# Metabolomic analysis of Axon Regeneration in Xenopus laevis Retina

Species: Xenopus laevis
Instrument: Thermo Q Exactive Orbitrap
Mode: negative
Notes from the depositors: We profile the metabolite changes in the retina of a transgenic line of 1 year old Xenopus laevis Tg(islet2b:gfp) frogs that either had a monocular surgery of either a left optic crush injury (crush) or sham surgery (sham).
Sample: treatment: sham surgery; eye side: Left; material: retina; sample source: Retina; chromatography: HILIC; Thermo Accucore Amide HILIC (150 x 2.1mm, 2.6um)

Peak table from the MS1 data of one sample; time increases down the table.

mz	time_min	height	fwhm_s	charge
91.026	6.22	9.0e3	6	-
238.858	6.22	8.3e3	4	-
305.964	6.24	9.2e3	14	-
186.103	6.33	5.8e4	6	-
159.869	6.33	3.0e4	7	-
224.803	6.33	1.8e4	13	-
172.867	6.33	1.5e4	3	-
132.869	6.33	1.3e4	4	-
126.935	6.33	9.0e3	15	-
156.056	6.33	9.0e3	8	-
134.865	6.34	4.2e5	6	-
155.873	6.36	2.1e5	9	1
80.974	6.36	1.9e5	7	1
102.956	6.36	5.7e4	9	-
104.953	6.36	1.9e4	10	-
172.083	6.36	1.4e4	10	-
222.790	6.36	1.3e4	7	-
254.763	6.36	9.9e3	7	-
231.818	6.36	9.7e3	6	-
178.880	6.36	9.3e3	6	-
92.927	6.36	8.8e3	8	-
287.085	6.38	4.2e4	9	1
68.994	6.38	1.7e4	10	-
105.959	6.38	1.4e4	14	-
193.926	6.38	1.3e4	18	-
300.097	6.38	1.0e4	8	-
218.093	6.40	3.4e5	9	1
256.050	6.40	1.8e5	9	1
80.974	6.40	1.4e5	9	1
180.972	6.40	1.1e5	8	1
235.084	6.40	9.7e4	13	1
214.135	6.40	7.3e4	9	1
200.119	6.40	6.4e4	7	1
135.970	6.40	5.5e4	8	-
158.990	6.40	5.5e4	26	-
381.160	6.40	5.2e4	9	1
248.961	6.40	4.8e4	9	-
173.084	6.40	4.1e4	8	1
222.080	6.40	2.8e4	10	1
170.944	6.40	2.7e4	10	-
250.112	6.40	2.7e4	10	1
236.096	6.40	2.7e4	9	1
148.007	6.40	2.4e4	9	-
208.934	6.40	2.4e4	6	-
238.932	6.40	2.3e4	8	-
231.071	6.40	1.9e4	6	1
228.994	6.40	1.9e4	27	-
206.013	6.40	1.9e4	9	-
316.948	6.40	1.8e4	8	-
167.931	6.40	1.5e4	5	-
182.022	6.40	1.4e4	8	-
156.056	6.40	1.4e4	4	-
194.988	6.40	1.4e4	17	-
150.941	6.40	1.3e4	8	-
162.902	6.40	1.3e4	9	1
209.061	6.40	1.3e4	10	-
190.894	6.40	1.2e4	4	-
187.107	6.40	1.2e4	8	-
129.975	6.40	1.2e4	8	-
126.904	6.40	1.1e4	10	-
188.897	6.40	1.1e4	7	-
244.096	6.40	1.1e4	4	-
140.912	6.40	1.1e4	7	-
172.941	6.40	1.0e4	10	-
306.920	6.40	1.0e4	7	-
232.109	6.40	9.5e3	8	1
260.141	6.40	9.3e3	10	-
127.000	6.40	9.0e3	8	-
210.931	6.40	8.5e3	8	-
183.920	6.40	8.4e3	9	-
144.923	6.41	2.2e5	5	-
116.927	6.41	1.4e5	6	-
115.920	6.41	7.6e4	5	-
134.894	6.41	7.3e4	5	-
189.921	6.41	4.3e4	5	-
132.922	6.41	2.6e4	3	-
136.891	6.41	2.5e4	5	-
162.982	6.41	2.3e4	14	-
117.928	6.41	1.4e4	7	1
194.905	6.41	9.9e3	10	-
286.081	6.43	3.2e5	8	-
150.889	6.43	6.5e4	4	-
160.918	6.43	5.7e4	5	-
212.979	6.43	4.4e4	20	1
244.985	6.43	3.6e4	26	-
218.963	6.43	2.8e4	7	-
152.886	6.43	1.9e4	5	-
386.075	6.43	1.8e4	8	-
328.128	6.43	1.3e4	7	-
168.989	6.43	9.8e3	25	-
128.959	6.43	8.9e3	6	-
336.078	6.43	8.6e3	8	-
99.925	6.45	3.6e4	5	-
68.994	6.45	1.6e4	17	-
136.862	6.48	4.2e5	4	-
164.835	6.48	2.8e5	4	1
190.928	6.48	1.8e5	4	-
155.873	6.48	1.1e5	5	-
170.870	6.48	1.1e5	4	-
138.859	6.48	8.0e4	4	-
180.972	6.48	7.2e4	8	-
172.867	6.48	6.4e4	6	-
158.846	6.48	5.8e4	8	-
180.899	6.48	5.7e4	4	-
258.916	6.48	5.4e4	4	-
146.938	6.48	3.8e4	6	-
126.880	6.48	2.2e4	5	-
159.869	6.48	2.0e4	10	-
163.839	6.48	1.9e4	7	-
326.904	6.48	1.8e4	6	-
248.887	6.48	1.8e4	6	-
123.901	6.48	1.4e4	7	-
307.961	6.48	8.6e3	13	-
305.964	6.48	8.5e3	9	-
136.861	6.50	9.5e4	13	-
155.873	6.55	1.5e5	6	1
80.974	6.55	1.2e5	9	-
138.859	6.55	4.8e4	5	-
186.103	6.55	4.0e4	5	-
200.119	6.55	3.3e4	6	-
173.084	6.55	2.2e4	12	1
144.923	6.57	3.9e4	9	-
134.894	6.57	1.7e4	6	-
115.920	6.57	1.6e4	7	-
189.921	6.57	8.9e3	7	-
162.838	6.59	8.6e4	4	-
164.835	6.59	2.8e4	4	-
150.889	6.61	2.6e4	6	-
160.918	6.61	2.0e4	7	-
105.018	6.61	1.5e4	5	-
134.864	6.66	3.4e5	18	-
80.974	6.68	1.1e5	3	1
82.953	6.68	6.5e4	12	-
138.859	6.68	4.0e4	8	-
186.103	6.68	2.1e4	6	-
135.970	6.68	1.9e4	14	-
180.899	6.68	1.1e4	4	-
305.964	6.68	9.8e3	12	-
91.002	6.69	2.9e5	4	-
160.841	6.71	1.3e5	7	-
162.838	6.71	1.2e5	5	-
80.974	6.71	1.1e5	7	1
170.870	6.71	2.6e4	5	-
172.867	6.71	1.7e4	7	-
258.916	6.71	1.4e4	10	-
164.835	6.73	4.0e4	10	-
128.959	6.73	1.2e4	10	-
102.956	6.76	3.9e4	9	-
134.864	6.78	3.4e5	8	-
134.865	6.78	1.9e5	18	-
136.862	6.80	1.7e5	7	-
160.841	6.80	1.3e5	4	-
162.838	6.80	1.3e5	4	-
155.873	6.80	1.2e5	6	-
180.972	6.80	9.8e4	4	-
173.091	6.80	5.9e4	4	-
82.953	6.80	5.9e4	12	-
157.872	6.80	4.7e4	12	-
248.961	6.80	4.6e4	4	1
190.928	6.80	3.7e4	5	-
170.944	6.80	2.9e4	4	-
238.932	6.80	1.9e4	9	-
104.953	6.80	1.9e4	10	-
316.948	6.80	1.7e4	4	-
174.955	6.80	1.5e4	12	-
186.103	6.80	1.2e4	9	-
189.931	6.80	1.1e4	4	-
92.927	6.80	1.0e4	10	-
306.919	6.80	9.2e3	4	-
326.904	6.80	8.7e3	9	-
307.961	6.80	8.6e3	5	-
116.927	6.82	3.2e4	8	-
150.889	6.82	1.5e4	9	-
144.923	6.83	1.6e4	5	-
84.950	6.87	1.6e4	6	-
208.934	6.87	1.1e4	9	-
135.970	6.87	9.0e3	6	-
172.941	6.87	8.4e3	5	-
160.841	6.88	7.2e4	4	-
128.959	6.88	9.9e3	7	-
82.953	7.01	1.9e4	4	-
316.948	7.01	1.3e4	7	-
128.959	7.01	9.4e3	6	-
162.838	7.02	7.9e4	5	-
180.972	7.02	5.5e4	7	1
80.974	7.02	5.2e4	4	-
248.961	7.02	3.0e4	6	-
170.944	7.02	2.2e4	7	-
116.927	7.02	1.4e4	8	-
238.932	7.02	1.3e4	7	-
92.006	7.02	1.2e4	5	-
190.928	7.04	1.7e4	5	-
112.984	7.06	3.0e5	9	1
134.894	7.09	1.2e4	5	-
144.923	7.09	1.1e4	3	-
160.841	7.13	1.0e5	4	1
170.870	7.13	5.2e4	5	-
180.899	7.13	4.6e4	3	-
80.974	7.13	4.3e4	4	-
258.916	7.13	3.8e4	5	-
